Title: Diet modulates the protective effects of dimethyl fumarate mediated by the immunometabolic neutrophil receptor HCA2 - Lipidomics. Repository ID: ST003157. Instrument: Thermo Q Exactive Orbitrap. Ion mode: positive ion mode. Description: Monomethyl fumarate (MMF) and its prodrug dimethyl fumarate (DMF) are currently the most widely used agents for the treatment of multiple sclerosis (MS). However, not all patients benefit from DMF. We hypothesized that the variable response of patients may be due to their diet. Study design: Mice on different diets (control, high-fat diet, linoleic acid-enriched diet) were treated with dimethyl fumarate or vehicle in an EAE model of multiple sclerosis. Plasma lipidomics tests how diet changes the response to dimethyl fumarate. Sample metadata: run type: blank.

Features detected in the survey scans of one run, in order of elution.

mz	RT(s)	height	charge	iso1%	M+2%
435.199	103	2.4e4	1	20	-
269.247	111	1.3e4	1	22	-
504.281	111	8.3e3	-	-	-
285.094	112	7.7e3	-	-	-
367.238	115	1.3e4	-	-	-
561.231	115	1.1e4	1	31	-
556.275	116	1.1e4	1	33	-
337.075	119	8.0e3	-	-	-
395.206	123	3.1e4	1	22	-
511.194	126	1.9e4	1	30	-
293.174	130	7.7e3	-	-	-
459.356	134	2.0e4	1	29	-
437.374	136	1.3e4	-	-	-
307.263	146	1.4e4	-	-	-
322.077	146	7.5e3	-	-	-
411.093	148	4.3e4	1	33	21
341.108	148	1.7e4	1	20	-
299.061	148	1.5e4	-	-	-
283.263	152	2.3e4	1	24	-
291.229	152	1.6e4	-	-	-
305.244	178	2.6e4	-	-	-
321.278	178	1.2e4	-	-	-
302.937	188	1.2e4	-	-	-
896.463	190	2.1e4	1	44	19
372.100	191	1.3e4	-	-	-
341.108	192	3.3e4	1	21	14
322.077	192	1.1e4	-	-	-
297.082	192	1.1e4	-	-	-
299.061	194	2.6e4	-	-	-
732.546	194	1.1e4	-	-	-
373.097	194	7.9e3	-	-	-
688.520	195	1.1e4	1	59	-
297.278	196	4.9e4	1	20	-
644.494	196	1.5e4	1	41	-
600.467	199	1.7e4	1	37	-
462.883	205	8.7e3	-	-	-
269.098	221	1.1e4	-	-	-
319.260	228	4.9e4	-	-	-
444.928	228	8.1e3	-	-	-
543.144	228	7.4e3	-	-	-
385.177	229	1.4e4	-	-	-
565.125	229	8.4e3	-	-	-
257.302	230	5.2e4	-	-	-
526.430	230	1.8e4	-	-	-
321.239	230	9.8e3	-	-	-
475.127	230	9.6e3	-	-	-
578.874	230	8.0e3	-	-	-
1287.353	232	1.8e4	2	90	-
1434.890	232	1.4e4	1	94	-
295.262	232	1.3e4	-	-	-
2389.612	232	1.2e4	1	113	-
2165.564	232	1.2e4	1	141	-
1869.491	232	1.2e4	1	149	-
310.234	232	1.2e4	-	-	-
429.087	232	1.2e4	-	-	-
320.263	232	1.1e4	-	-	-
357.145	232	1.1e4	-	-	-
455.275	232	9.8e3	-	-	-
658.506	232	9.6e3	-	-	-
550.843	232	8.8e3	-	-	-
1182.835	232	8.6e3	-	-	-
275.272	232	8.0e3	-	-	-
425.286	233	5.0e4	-	-	-
2019.531	233	2.9e4	1	82	46
995.330	233	2.7e4	1	88	-
2093.551	233	2.2e4	1	95	-
363.309	233	2.1e4	-	-	-
335.254	233	2.1e4	-	-	-
2168.565	233	2.0e4	1	82	67
706.584	233	1.9e4	-	-	-
570.456	233	1.8e4	-	-	-
2243.575	233	1.8e4	-	-	-
281.171	233	1.7e4	-	-	-
1943.511	233	1.6e4	1	139	-
1143.365	233	1.5e4	-	-	-
829.722	233	1.5e4	-	-	-
438.377	233	1.4e4	-	-	-
385.042	233	1.4e4	-	-	-
1797.472	233	1.3e4	-	-	-
326.376	233	1.2e4	-	-	-
1795.469	233	1.2e4	-	-	-
337.104	233	1.1e4	-	-	-
1399.880	233	1.1e4	-	-	-
2463.629	233	1.1e4	-	-	-
1249.344	233	1.1e4	2	160	-
699.594	233	1.0e4	-	-	-
1471.897	233	1.0e4	2	135	-
1723.457	233	1.0e4	-	-	-
766.528	233	1.0e4	-	-	-
367.991	233	1.0e4	-	-	-
1217.381	233	9.8e3	1	103	-
634.450	233	9.6e3	-	-	-
1175.327	233	9.6e3	2	106	-
430.912	233	8.7e3	-	-	-
353.303	233	8.1e3	-	-	-
324.985	233	8.1e3	-	-	-
740.549	233	7.8e3	-	-	-
420.330	234	5.1e4	-	-	-
559.129	234	4.1e4	1	47	-
468.388	234	3.0e4	1	32	-
